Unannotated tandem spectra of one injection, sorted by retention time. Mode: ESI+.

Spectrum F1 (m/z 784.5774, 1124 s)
Product m/z  RelativeIntensity [%]
410.048  39
540.961  30
593.926  100
621.253  28
654.244  30
684.784  29
685.526  85
706.140  29
719.653  29
724.226  31
732.481  31
737.837  38
738.125  45
739.044  29
748.712  27
752.182  32
760.786  38
761.893  32
766.604  31
774.144  39
775.549  31
782.425  40

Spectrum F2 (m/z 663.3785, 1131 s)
Product m/z  RelativeIntensity [%]
218.070  11
336.136  63
337.147  19
354.139  13
449.273  31
495.242  25
496.284  14
549.273  98
550.298  22
551.288  100
552.301  33
564.212  6
607.337  87
608.303  22
616.752  6
617.942  6
637.994  6
638.256  7
644.206  6
647.356  14
648.261  7
654.113  8

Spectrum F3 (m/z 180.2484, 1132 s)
Product m/z  RelativeIntensity [%]
120.053  7
136.960  7
152.991  10
158.928  35
159.920  100
160.886  32

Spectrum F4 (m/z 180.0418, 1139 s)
Product m/z  RelativeIntensity [%]
120.117  6
122.928  4
147.918  5
153.081  4
154.928  3
155.990  4
158.847  9
159.944  100
160.921  15
161.884  6
177.862  12
178.231  7

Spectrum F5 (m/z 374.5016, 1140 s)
Product m/z  RelativeIntensity [%]
147.049  3
170.004  7
175.176  12
177.163  4
199.988  6
213.080  3
231.221  4
240.112  3
249.233  4
251.104  3
262.121  3
330.984  2
333.833  5
346.216  30
347.239  4
349.686  3
350.715  3
354.172  2
355.166  7
356.188  100
357.219  10
372.900  4

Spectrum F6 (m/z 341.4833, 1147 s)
Product m/z  RelativeIntensity [%]
109.077  54
111.117  50
123.115  88
131.066  49
150.991  49
165.104  32
237.266  45
266.147  44
284.263  38
285.174  77
296.020  45
298.678  40
309.273  49
313.145  62
314.709  61
318.996  32
321.897  38
322.207  100
324.307  35
326.289  34
331.711  38
339.182  57

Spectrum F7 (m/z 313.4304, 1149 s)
Product m/z  RelativeIntensity [%]
109.104  40
111.139  33
121.050  31
123.070  51
124.919  32
135.118  23
137.096  43
149.178  31
151.012  25
157.022  16
187.179  18
238.880  19
239.216  33
247.255  63
257.209  74
265.254  71
266.134  86
285.294  94
286.103  15
293.709  32
295.220  17
296.365  100

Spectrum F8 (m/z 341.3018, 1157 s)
Product m/z  RelativeIntensity [%]
109.043  100
111.103  64
117.015  32
123.137  80
127.018  58
137.044  72
152.898  33
163.002  31
177.108  43
191.116  33
193.198  37
201.038  49
233.105  40
239.116  50
266.991  42
285.327  73
311.340  33
318.141  41
321.143  86
322.063  35
323.348  45
326.077  61

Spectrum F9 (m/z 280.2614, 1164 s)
Product m/z  RelativeIntensity [%]
120.086  2
147.975  3
153.043  10
154.035  3
177.987  2
180.002  100
181.023  4
182.067  10
248.132  2
249.029  2
252.125  6
262.073  3

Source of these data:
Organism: Fungi
Acquired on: amaZon X
Preparation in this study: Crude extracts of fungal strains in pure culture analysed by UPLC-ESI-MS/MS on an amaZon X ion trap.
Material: crude extract of pure fungal culture
Setting: root endosphere isolate
Method: UPLC-ESI-MS/MS, amaZon X
Study: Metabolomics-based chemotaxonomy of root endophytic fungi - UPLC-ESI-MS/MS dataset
